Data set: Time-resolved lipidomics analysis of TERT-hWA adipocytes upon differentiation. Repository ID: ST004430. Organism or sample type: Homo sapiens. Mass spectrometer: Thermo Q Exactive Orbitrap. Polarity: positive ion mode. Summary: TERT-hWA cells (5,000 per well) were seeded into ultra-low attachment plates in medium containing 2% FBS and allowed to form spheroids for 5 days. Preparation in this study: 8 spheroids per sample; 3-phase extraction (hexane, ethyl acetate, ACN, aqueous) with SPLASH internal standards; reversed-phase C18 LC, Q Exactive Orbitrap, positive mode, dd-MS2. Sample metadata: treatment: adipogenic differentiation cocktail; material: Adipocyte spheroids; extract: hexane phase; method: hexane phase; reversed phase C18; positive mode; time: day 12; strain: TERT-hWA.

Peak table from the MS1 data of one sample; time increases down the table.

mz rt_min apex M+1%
332.2433 0.99 1.1e5 -
300.2537 0.99 1.1e5 -
272.1859 0.99 9.4e4 -
330.2278 0.99 8.0e4 -
330.2641 0.99 8.0e4 -
346.2591 0.99 7.6e4 -
344.2434 0.99 7.3e4 -
304.2122 0.99 7.3e4 -
344.2798 0.99 7.2e4 -
376.2335 0.99 7.0e4 -
299.1831 0.99 7.0e4 -
320.2070 0.99 6.9e4 -
302.2329 0.99 6.9e4 -
270.2067 0.99 6.7e4 -
284.2223 0.99 6.3e4 -
298.2380 0.99 6.1e4 -
358.2954 0.99 6.0e4 -
350.2177 0.99 4.8e4 -
342.1921 0.99 4.8e4 -
338.2326 0.99 4.8e4 -
362.2172 0.99 4.6e4 -
286.1652 0.99 4.3e4 -
348.2021 0.99 3.3e4 -
266.2329 1.03 2.1e5 -
331.0024 1.03 1.9e5 -
271.1891 1.03 1.1e5 -
256.1909 1.03 1.1e5 -
290.2845 1.03 1.1e5 -
311.1854 1.03 8.6e4 -
346.2228 1.03 8.4e4 -
272.2587 1.03 7.5e4 -
332.2068 1.03 5.7e4 -
253.1436 1.03 5.6e4 -
321.2425 1.03 5.1e4 -
297.1693 1.03 4.7e4 -
250.2096 1.03 4.6e4 -
360.2383 1.03 4.6e4 -
255.1958 1.03 4.5e4 -
288.2537 1.03 4.3e4 -
373.1396 1.03 3.7e4 -
271.1539 1.03 3.4e4 -
332.3316 1.03 3.3e4 -
313.1635 1.03 2.8e4 -
301.1648 1.08 9.7e4 -
308.7628 1.08 6.3e4 -
250.8042 1.08 5.2e4 -
266.1389 1.08 4.7e4 -
356.3890 1.08 4.7e4 -
291.8307 1.08 3.7e4 -
285.3348 1.08 3.1e4 -
289.8338 1.08 3.0e4 -
252.8012 1.08 2.8e4 -
418.3170 1.08 2.4e4 -
484.6362 1.08 2.2e4 -
324.7353 1.12 7.8e4 -
382.6940 1.12 6.0e4 -
326.7323 1.12 4.7e4 -
266.7766 1.12 4.5e4 -
456.7113 1.12 4.1e4 -
306.7658 1.12 3.9e4 -
380.6970 1.12 3.6e4 -
366.7215 1.12 3.4e4 -
426.6776 1.12 3.2e4 -
408.7082 1.12 3.1e4 -
498.6119 1.12 2.3e4 -
268.7735 1.12 2.3e4 -
293.8278 1.12 2.0e4 -
450.6947 1.12 1.8e4 -
438.6562 1.12 1.7e4 -
328.7294 1.12 1.6e4 -
376.2698 1.17 1.1e5 -
274.2015 1.17 1.0e5 -
286.2017 1.17 7.1e4 -
340.7936 1.17 5.9e4 -
322.7383 1.17 5.3e4 -
384.6912 1.17 5.1e4 -
398.7525 1.17 4.2e4 -
326.2329 1.17 3.8e4 -
310.7597 1.17 3.5e4 -
440.6531 1.17 3.5e4 -
424.6804 1.17 3.4e4 -
396.7555 1.17 3.3e4 -
442.6504 1.17 3.3e4 -
258.8182 1.17 3.0e4 -
331.2121 1.17 2.9e4 -
353.1945 1.17 2.9e4 -
307.8031 1.17 2.3e4 -
400.7492 1.17 2.2e4 -
305.8062 1.17 2.1e4 -
500.6091 1.17 2.0e4 -
514.6705 1.17 1.9e4 -
364.7247 1.17 1.8e4 -
468.6640 1.17 1.8e4 -
342.2279 1.21 2.1e5 -
369.1913 1.21 2.0e5 -
328.1335 1.21 1.7e5 -
351.2493 1.21 1.6e5 -
314.2329 1.21 1.2e5 -
269.1751 1.21 9.9e4 -
400.2700 1.21 9.6e4 -
254.8240 1.21 4.7e4 -
279.1957 1.21 4.1e4 -
368.8222 1.21 3.6e4 -
316.9390 1.21 3.0e4 -
342.7903 1.21 1.9e4 -
323.0557 1.21 1.6e4 -
508.6538 1.21 1.5e4 -
370.2593 1.26 1.4e5 21
316.2486 1.26 8.3e4 -
314.7797 1.26 5.6e4 -
307.2480 1.26 4.3e4 -
316.7770 1.26 3.8e4 -
374.2543 1.26 3.0e4 -
271.1698 1.26 1.8e4 -
432.6947 1.26 1.6e4 -
300.2173 1.30 2.3e5 15
283.1907 1.30 1.3e5 -
328.2486 1.30 1.3e5 -
306.2643 1.30 6.3e4 -
402.2857 1.30 6.0e4 -
251.1283 1.30 5.8e4 -
338.7966 1.30 5.8e4 -
324.2749 1.30 5.5e4 -
384.2961 1.30 5.0e4 -
296.1860 1.30 3.9e4 -
292.7907 1.30 2.7e4 -
458.7087 1.30 2.7e4 -
466.6671 1.30 2.6e4 -
358.2596 1.30 2.1e4 -
379.2523 1.30 1.7e4 -
323.2221 1.35 2.5e5 -
368.2800 1.35 2.0e5 22
253.1801 1.35 1.3e5 -
316.2123 1.35 1.3e5 -
299.1759 1.35 6.1e4 -
256.8210 1.35 6.0e4 -
368.2437 1.35 4.7e4 -
267.1597 1.35 4.3e4 -
364.3060 1.35 2.8e4 -
790.5895 1.35 2.7e4 -
400.2337 1.35 2.2e4 -
251.8795 1.35 1.6e4 -
325.1625 1.39 3.8e5 -
356.2435 1.39 2.6e5 21
334.2229 1.39 1.0e5 -
362.2540 1.39 4.6e4 -
348.7524 1.39 2.9e4 -
346.2955 1.39 2.1e4 -
416.3015 1.39 1.9e4 -
410.7050 1.39 1.7e4 -
370.2019 1.43 1.8e5 20
325.1438 1.43 1.4e5 -
280.8380 1.43 9.8e4 71
273.8614 1.43 5.3e4 -
350.7496 1.43 2.9e4 -
304.3002 1.43 2.8e4 -
372.7385 1.43 2.7e4 -
406.7113 1.43 2.7e4 -
422.7698 1.43 2.4e4 -
464.6700 1.43 1.9e4 -
287.2004 1.43 1.8e4 -
366.8074 1.43 1.8e4 -
432.7254 1.43 1.6e4 -
350.2694 1.48 1.5e5 -
266.2119 1.48 1.3e5 -
308.2225 1.48 9.8e4 -
364.2851 1.48 8.8e4 -
284.8701 1.48 7.9e4 -
290.7937 1.48 4.9e4 -
302.1543 1.48 3.9e4 -
284.8497 1.48 3.9e4 -
275.8586 1.48 2.2e4 -
310.2381 1.48 1.7e4 -
256.0931 1.48 1.7e4 -
361.1991 1.48 1.6e4 -
382.2594 1.52 3.1e5 -
339.2170 1.52 3.1e5 -
384.2750 1.52 2.9e5 22
337.2013 1.52 1.5e5 -
354.2279 1.52 1.4e5 -
388.2125 1.52 1.1e5 -
345.1469 1.52 1.0e5 -
390.2047 1.52 1.0e5 -
282.8350 1.52 6.9e4 22
386.2910 1.52 6.3e4 -
366.2645 1.52 6.2e4 -
293.2107 1.52 3.0e4 -
267.9178 1.52 2.8e4 -
292.1504 1.52 2.7e4 -
258.2432 1.52 1.8e4 -
325.2012 1.57 8.7e4 -
310.2746 1.57 3.1e4 -
374.7661 1.57 2.2e4 -
289.1778 1.61 5.7e4 -
340.2848 1.61 3.6e4 -
368.3163 1.61 3.0e4 -
326.8232 1.61 2.4e4 -
384.3108 1.61 2.0e4 -
342.8288 1.61 1.6e4 -
394.2594 1.61 1.4e4 -
551.3963 1.65 6.3e4 -
251.2006 1.65 6.0e4 -
372.2749 1.65 5.9e4 -
364.8105 1.65 3.6e4 -
330.1703 1.65 2.4e4 -
344.7931 1.65 1.5e4 -
276.8054 1.65 1.4e4 -
507.3699 1.70 1.2e5 59
529.3833 1.70 8.7e4 60
285.2061 1.70 2.0e4 -
412.3067 1.70 1.7e4 -
485.3567 1.75 1.8e5 57
269.2111 1.75 8.4e4 -
384.2384 1.75 5.1e4 -
426.3070 1.75 2.9e4 -
251.7336 1.75 2.0e4 -
285.9642 1.75 1.8e4 -
463.3433 1.79 2.6e5 51
492.3173 1.79 1.1e5 -
441.2869 1.79 9.7e4 -
330.2194 1.79 9.1e4 -
464.2862 1.79 7.1e4 -
340.2608 1.79 3.3e4 -
430.3171 1.79 2.5e4 -
790.5528 1.79 2.5e4 -
289.2165 1.79 2.4e4 -
322.8117 1.79 1.8e4 -
315.2727 1.79 1.8e4 -
362.2169 1.79 1.7e4 -
441.3303 1.83 3.4e5 44
304.2635 1.83 3.3e5 24
864.6259 1.83 1.0e5 55
317.1153 1.83 1.0e5 -
908.6523 1.83 6.4e4 -
352.2485 1.83 6.2e4 -
265.1439 1.83 6.2e4 -
310.2016 1.83 4.6e4 -
746.5271 1.83 3.1e4 -
354.2647 1.83 2.9e4 -
290.1348 1.83 2.8e4 -
268.8647 1.83 2.8e4 -
280.8905 1.83 2.8e4 -
302.2693 1.83 2.4e4 -
311.2215 1.83 2.2e4 -
328.8201 1.83 2.1e4 -
440.3588 1.83 1.7e4 -
419.3170 1.88 3.0e5 48
444.3093 1.88 2.2e5 -
820.6001 1.88 2.1e5 46
281.1732 1.88 7.7e4 -
702.5007 1.88 6.1e4 -
324.2016 1.88 4.2e4 -
286.9490 1.88 2.5e4 -
365.8158 1.88 1.8e4 -
422.8100 1.88 1.3e4 -
614.4483 1.93 1.1e5 36
273.1850 1.93 8.9e4 -
658.4745 1.93 8.6e4 31
397.3041 1.93 8.1e4 30
336.1954 1.93 6.0e4 -
318.2431 1.93 5.5e4 -
318.1662 1.93 3.1e4 -
396.3328 1.93 2.6e4 -
321.2425 1.93 2.1e4 -
348.1404 1.93 2.1e4 -
532.3851 1.93 1.6e4 -
386.2906 1.97 1.3e5 27
488.3588 1.97 2.8e4 -
275.2374 1.97 2.6e4 -
391.1083 1.97 1.8e4 -
309.2833 1.97 1.8e4 -
301.2934 1.97 1.6e4 -
570.4222 2.01 1.7e5 32
300.9924 2.01 6.3e4 -
766.5318 2.01 4.6e4 -
277.2163 2.01 4.3e4 -
444.3325 2.01 3.8e4 -
338.3056 2.01 2.5e4 -
372.3108 2.01 2.3e4 -
336.2383 2.01 1.7e4 -
526.3958 2.06 2.1e5 30
400.3067 2.06 4.1e4 -
293.1744 2.06 3.1e4 -
331.2245 2.06 2.7e4 -
672.5262 2.06 2.0e4 -
482.3695 2.10 2.8e5 27
722.5054 2.10 8.7e4 46
322.2953 2.10 7.0e4 -
384.3111 2.10 2.1e4 -
394.8107 2.10 1.8e4 -
401.4106 2.10 1.4e4 -
344.2353 2.15 3.9e5 -
438.3431 2.15 2.8e5 25
299.1772 2.15 2.2e5 23
678.4793 2.15 1.4e5 44
316.2038 2.15 1.4e5 -
390.2853 2.15 8.6e4 -
466.3745 2.15 5.4e4 -
284.2222 2.15 4.9e4 -
362.2539 2.15 4.1e4 -
253.2161 2.15 3.4e4 -
338.2325 2.15 3.3e4 -
367.2095 2.15 2.7e4 -
432.2811 2.15 2.2e4 -
270.8617 2.15 1.9e4 -
307.3038 2.15 1.6e4 -
261.2216 2.15 1.5e4 -
634.4530 2.19 2.9e5 34
368.2798 2.19 1.8e5 27
434.1702 2.19 1.7e5 31
340.2485 2.19 1.1e5 -
389.1121 2.19 1.0e5 25
374.2901 2.19 8.0e4 -
374.2692 2.19 7.7e4 -
261.2427 2.19 7.1e4 -
267.1597 2.19 5.3e4 -
278.2692 2.19 3.5e4 -
411.0942 2.19 3.4e4 -
406.1388 2.19 3.1e4 -
516.3541 2.19 2.9e4 -
388.2690 2.19 2.8e4 -
297.0828 2.19 2.7e4 -
437.3463 2.19 1.9e4 -
560.3803 2.19 1.7e4 -
283.8902 2.19 1.5e4 -
394.3167 2.23 2.5e5 21
422.3480 2.23 1.2e5 26
432.1964 2.23 7.3e4 -
296.8628 2.23 2.7e4 -
462.1474 2.23 2.2e4 -
358.7811 2.23 1.7e4 -
371.3161 2.23 1.7e4 -
352.7843 2.23 1.5e4 -
378.3216 2.28 1.6e5 25
350.2904 2.28 7.3e4 -
279.1955 2.28 4.0e4 -
420.2596 2.28 3.0e4 -
498.4006 2.28 2.2e4 -
468.3551 2.28 2.2e4 -
355.2456 2.28 2.0e4 -
322.8114 2.28 1.5e4 -
403.2331 2.32 3.5e5 22
425.2149 2.32 1.6e5 -
485.3579 2.32 3.6e4 -
300.8224 2.32 2.4e4 -
574.4319 2.32 2.2e4 -
408.7811 2.32 2.1e4 -
364.8503 2.32 1.8e4 -
543.3414 2.32 1.7e4 -
452.3949 2.37 3.0e5 30
530.4056 2.37 1.1e5 41
628.4633 2.37 7.6e4 -
429.3190 2.37 6.1e4 -
386.2902 2.37 6.0e4 -
407.3369 2.37 4.4e4 -
463.3431 2.37 4.0e4 -
369.2640 2.37 3.9e4 -
507.3300 2.37 3.6e4 -
454.3747 2.37 2.7e4 -
318.2641 2.37 2.5e4 -
367.2480 2.37 1.9e4 -
323.2216 2.41 6.6e4 -
378.2853 2.41 4.9e4 -
307.1906 2.41 4.4e4 -
441.3315 2.41 3.2e4 -
352.8245 2.41 2.9e4 -
286.8341 2.41 2.6e4 -
356.9478 2.41 2.4e4 -
267.2320 2.41 2.3e4 -
481.3571 2.41 2.2e4 -
434.8527 2.41 1.9e4 -
348.8777 2.41 1.8e4 -
382.8375 2.41 1.7e4 -
350.3055 2.41 1.5e4 -
330.2279 2.41 1.5e4 -
363.3106 2.46 3.2e5 19
584.4375 2.46 1.1e5 -
463.3032 2.46 4.8e4 -
385.2926 2.46 4.1e4 -
314.3055 2.46 3.8e4 -
537.1671 2.46 2.4e4 -
338.8488 2.46 2.3e4 -
294.1702 2.46 2.3e4 -
333.2840 2.46 2.1e4 -
410.3483 2.46 2.1e4 -
422.7694 2.46 2.0e4 -
366.3218 2.46 1.8e4 -
410.7825 2.46 1.5e4 -
368.2798 2.50 2.6e5 21
340.2485 2.50 2.2e5 18
540.4113 2.50 1.6e5 -
397.2950 2.50 1.4e5 32
278.8935 2.50 8.1e4 -
419.2772 2.50 6.3e4 -
341.2665 2.50 5.0e4 -
776.5735 2.50 4.7e4 -
309.2043 2.50 4.5e4 -
348.2747 2.50 2.3e4 -
293.2476 2.50 1.9e4 -
374.3269 2.50 1.8e4 -
